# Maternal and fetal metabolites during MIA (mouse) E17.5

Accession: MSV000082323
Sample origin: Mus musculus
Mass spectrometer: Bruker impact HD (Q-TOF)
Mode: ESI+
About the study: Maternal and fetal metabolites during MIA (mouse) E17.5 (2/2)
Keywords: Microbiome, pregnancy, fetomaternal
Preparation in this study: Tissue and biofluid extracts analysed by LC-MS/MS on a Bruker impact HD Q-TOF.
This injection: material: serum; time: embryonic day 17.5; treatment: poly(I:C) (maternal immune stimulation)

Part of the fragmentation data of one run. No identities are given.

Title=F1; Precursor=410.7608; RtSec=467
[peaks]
82.024/9
83.046/11
107.965/7
133.106/13
139.010/7
172.061/6
184.074/19
185.079/7
191.015/7
199.024/9
227.112/10
264.271/6
330.824/12
339.231/9
343.149/8
343.198/100
344.201/17
345.796/8
346.228/11
350.187/7
357.209/10
361.208/51
362.217/16
364.448/6
373.233/7
379.702/11
387.875/6
410.764/42

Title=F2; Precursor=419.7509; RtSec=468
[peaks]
86.096/46
98.986/20
102.092/21
140.986/19
141.125/20
159.007/22
169.014/38
179.036/27
182.995/25
183.034/22
184.072/100
215.017/20
223.032/24
233.086/21
241.022/30
252.944/20
261.111/22
313.207/26
332.173/20
340.238/21
358.177/42
359.181/37
361.173/35
363.767/24
385.218/20
398.772/21
399.762/21
412.499/20

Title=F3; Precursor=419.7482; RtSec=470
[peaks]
95.088/20
125.003/33
136.977/21
181.031/25
184.074/100
184.901/23
193.012/23
201.024/20
213.034/24
221.047/19
249.038/21
251.059/20
268.076/22
273.047/21
299.134/20
310.803/28
333.128/35
346.192/19
358.177/19
361.167/46
362.157/20
363.163/20
367.194/59
376.942/20
378.213/34
387.237/24
392.313/27
419.749/25

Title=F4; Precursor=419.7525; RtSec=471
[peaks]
131.080/22
153.987/25
163.013/22
165.026/29
166.063/25
166.996/30
175.158/26
181.017/37
184.072/59
189.008/39
190.999/35
192.979/33
201.005/47
211.032/33
221.015/23
225.043/34
243.055/22
247.010/29
249.039/61
251.039/22
259.139/33
327.832/39
331.207/42
343.775/23
350.687/27
361.166/100
373.315/27
403.330/24

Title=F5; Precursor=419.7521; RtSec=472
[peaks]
86.095/43
124.998/27
163.019/34
184.072/100
186.991/20
191.045/23
195.011/22
196.993/21
205.018/44
212.029/19
213.081/20
229.034/24
246.026/32
249.052/18
262.933/21
283.059/24
296.142/18
329.219/18
342.996/24
358.174/52
361.125/19
361.158/60
362.174/20
367.200/36
374.823/24
376.181/18
380.119/27
400.285/21

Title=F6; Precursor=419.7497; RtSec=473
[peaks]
86.097/56
137.135/34
154.999/43
159.012/38
170.994/33
171.036/43
184.075/83
185.046/30
191.001/42
217.035/45
227.029/33
229.045/72
241.029/53
243.051/37
263.062/60
264.054/31
315.162/42
327.022/31
332.174/44
333.176/31
339.165/38
347.160/33
358.172/57
359.171/41
361.172/100
383.925/36
399.785/35
419.750/71

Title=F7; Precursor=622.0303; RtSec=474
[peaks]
185.078/6
186.963/9
191.964/9
226.914/8
247.934/10
254.930/6
271.931/7
272.947/8
274.936/14
289.942/8
291.943/11
309.959/8
315.958/11
438.108/8
456.002/6
463.279/9
477.988/8
478.329/9
511.677/9
533.742/9
540.014/8
541.022/6
542.062/6
559.666/9
573.856/8
591.672/9
619.358/18
622.030/100

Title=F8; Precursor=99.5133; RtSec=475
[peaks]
74.937/27
88.007/100
90.026/47
92.948/19
96.008/71
97.012/95

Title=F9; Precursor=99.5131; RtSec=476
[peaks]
88.005/100
95.024/25
97.011/97

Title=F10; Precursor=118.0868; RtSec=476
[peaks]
76.932/4
118.086/100

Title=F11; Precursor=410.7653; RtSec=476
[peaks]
86.096/9
96.020/10
125.005/14
145.033/9
147.970/11
163.016/32
165.018/12
171.083/16
173.008/12
180.970/12
181.027/16
198.052/10
225.119/9
240.109/12
249.857/10
295.148/11
313.207/14
330.973/14
331.216/16
343.191/95
344.128/16
344.203/49
349.240/12
359.186/10
361.204/83
362.216/14
387.746/11
410.763/100

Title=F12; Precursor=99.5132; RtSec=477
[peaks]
87.006/49
88.006/60
95.996/56
97.012/100
98.004/32

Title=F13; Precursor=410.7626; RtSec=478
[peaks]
86.098/18
123.045/6
125.003/8
139.993/7
157.008/9
163.012/6
171.027/7
175.012/8
179.002/7
181.023/12
184.075/13
189.872/9
194.863/7
213.159/6
216.972/7
241.081/6
245.948/8
250.000/7
264.317/7
313.206/12
331.216/14
343.194/100
344.199/6
346.209/9
361.207/65
362.219/25
366.136/7
410.762/49

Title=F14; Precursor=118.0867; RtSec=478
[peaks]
94.941/7
118.087/100

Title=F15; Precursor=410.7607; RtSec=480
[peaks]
86.096/13
117.959/9
141.959/7
163.016/13
170.981/7
171.035/8
184.070/13
216.983/8
227.036/6
233.107/8
237.118/7
245.082/9
267.127/7
268.099/6
269.230/7
290.118/11
295.264/7
316.203/6
331.215/8
343.195/100
347.182/7
355.248/8
361.211/70
363.180/7
364.888/9
383.217/10
391.858/7
410.763/70

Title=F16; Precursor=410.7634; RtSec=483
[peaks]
86.096/5
124.993/15
156.998/6
163.015/11
164.914/6
181.023/6
193.033/8
196.027/7
216.962/6
217.036/7
223.069/6
242.060/6
250.906/7
259.825/6
273.115/6
296.778/6
309.795/9
313.208/7
331.215/9
332.999/6
341.140/6
343.137/6
343.194/100
343.310/9
344.202/18
361.201/23
401.914/8
410.762/34

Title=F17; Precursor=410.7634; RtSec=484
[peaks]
86.098/10
95.088/7
136.927/6
157.044/9
162.944/6
163.019/14
174.903/6
181.026/12
191.990/6
192.054/7
200.997/7
201.041/8
205.054/7
257.139/9
265.073/8
284.260/6
337.205/9
343.197/100
344.202/25
345.202/9
353.281/7
357.194/6
361.205/54
362.208/10
368.871/8
382.201/7
386.218/7
410.761/47

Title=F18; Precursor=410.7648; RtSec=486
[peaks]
86.096/30
104.111/9
124.996/10
167.035/10
169.003/11
175.083/9
184.078/9
185.053/11
195.073/10
199.000/9
221.880/11
229.072/11
230.082/10
235.060/11
241.081/10
262.255/15
313.206/10
313.279/10
331.218/12
334.957/11
343.193/100
344.216/13
359.183/14
359.220/16
361.138/10
361.204/27
363.214/16
410.764/73

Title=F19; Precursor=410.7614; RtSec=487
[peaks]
125.003/8
125.998/6
141.020/5
163.020/9
173.055/12
175.154/6
181.028/9
181.056/9
184.061/11
207.022/5
217.037/5
218.984/6
221.224/5
223.069/7
229.075/6
248.896/5
254.152/5
256.126/5
343.193/100
344.201/12
361.210/49
362.208/12
363.812/5
376.444/7
384.182/5
384.217/9
393.702/7
410.765/75

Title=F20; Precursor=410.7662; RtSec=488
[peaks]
119.015/7
137.000/10
152.972/6
169.011/7
183.052/8
184.073/7
187.037/8
218.875/6
231.092/6
233.967/6
241.068/10
260.063/6
261.871/6
283.148/8
283.252/8
313.210/12
331.217/7
343.196/100
344.201/25
351.102/5
353.267/6
361.209/46
362.199/11
368.942/6
380.273/8
384.215/10
409.247/7
410.767/100

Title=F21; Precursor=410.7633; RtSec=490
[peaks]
86.096/12
125.005/13
162.940/8
163.014/27
184.071/11
185.012/8
193.050/12
205.017/10
217.009/15
217.198/9
244.937/9
249.253/8
280.873/13
297.130/10
315.226/14
341.176/8
343.195/100
343.396/10
344.207/35
357.194/12
359.223/8
361.208/68
362.208/19
364.209/8
374.411/8
391.784/10
393.391/12
410.766/68

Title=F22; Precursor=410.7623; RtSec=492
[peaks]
86.100/28
109.107/11
118.921/11
125.004/9
163.019/9
181.029/17
184.071/10
199.032/10
203.010/9
221.232/10
229.083/9
286.921/11
287.201/11
309.134/11
312.858/10
328.042/11
337.145/9
337.214/14
339.229/11
343.195/100
359.185/9
361.207/53
362.216/21
366.081/9
369.827/9
372.271/9
400.785/10
410.766/71

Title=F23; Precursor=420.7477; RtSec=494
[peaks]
98.985/21
149.053/23
154.982/35
155.000/26
163.020/100
171.036/35
174.993/33
183.036/28
184.073/52
188.982/23
207.068/38
229.021/26
229.037/37
243.030/24
263.056/54
281.096/27
293.129/22
298.792/26
339.232/26
349.896/24
358.164/49
359.144/39
361.164/91
361.208/30
362.171/25
371.693/26
408.773/26
418.740/31

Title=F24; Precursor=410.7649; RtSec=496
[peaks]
91.049/12
97.102/12
125.001/22
166.064/9
175.044/12
184.075/31
191.119/17
246.848/16
248.760/11
250.094/20
259.016/13
313.207/10
337.044/16
343.159/17
343.195/100
344.192/14
348.036/13
361.207/52
362.214/23
363.881/13
363.975/15
367.156/10
372.285/10
387.022/11
387.891/16
408.167/16
408.201/10
410.764/96

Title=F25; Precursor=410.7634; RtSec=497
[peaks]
86.097/33
163.018/12
175.029/7
180.950/7
181.028/9
183.053/8
184.073/15
203.020/9
203.883/9
229.070/9
240.112/15
268.094/7
300.805/9
320.809/8
320.992/9
337.114/7
343.021/11
343.195/100
344.202/18
347.183/8
348.171/8
360.794/15
361.204/52
362.182/7
362.214/9
362.871/10
375.730/8
410.759/50

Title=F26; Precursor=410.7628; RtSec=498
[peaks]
80.947/20
115.963/17
163.019/18
180.985/15
191.005/19
195.110/24
199.027/14
230.077/16
250.086/14
250.976/14
277.109/18
299.121/14
305.230/18
316.785/18
323.154/21
343.161/22
343.193/100
344.207/23
346.830/17
348.923/14
349.230/20
356.863/14
357.223/16
361.089/16
361.209/61
365.196/15
372.817/17
410.767/50

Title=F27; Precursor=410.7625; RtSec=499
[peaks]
86.098/51
109.101/24
149.010/13
156.892/13
163.020/15
164.023/13
166.062/12
168.947/12
183.034/23
183.128/18
187.044/12
233.942/16
239.239/12
254.128/11
264.274/15
324.314/15
336.185/11
338.845/13
343.194/100
344.217/13
347.203/13
354.891/11
361.199/74
362.210/30
363.821/12
365.176/14
406.772/12
410.768/63

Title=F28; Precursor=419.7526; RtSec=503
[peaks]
87.100/23
102.089/24
119.089/22
125.000/23
130.979/19
139.888/31
164.996/25
176.991/29
177.016/21
184.074/46
185.011/19
209.025/24
211.022/25
229.038/26
239.069/21
247.045/20
251.082/26
255.046/21
265.052/21
271.115/35
279.085/29
328.175/20
336.097/21
339.227/28
358.176/21
361.171/100
371.816/29
400.784/22

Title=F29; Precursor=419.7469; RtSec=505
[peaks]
86.097/41
95.084/37
102.094/43
131.004/34
140.987/36
142.999/39
148.989/36
163.019/33
163.158/36
183.008/78
184.075/68
185.011/34
186.081/34
197.049/34
205.019/33
215.024/50
221.034/49
230.996/36
328.216/34
329.997/37
339.219/54
358.137/55
361.167/100
364.188/38
391.722/36
394.832/34
398.336/61
417.765/36

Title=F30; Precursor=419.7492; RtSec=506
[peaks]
86.096/21
95.083/25
125.002/27
140.988/28
151.938/21
154.934/26
157.017/27
163.011/25
163.993/22
178.964/22
184.075/65
187.047/21
187.984/26
221.049/28
223.030/21
227.769/23
242.929/29
246.097/25
249.041/25
262.129/29
354.823/26
358.165/79
361.166/100
362.145/29
363.166/38
367.186/24
418.212/22
419.755/34
